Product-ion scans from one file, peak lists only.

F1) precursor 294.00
over 30%: m/z 244.000, 82.000
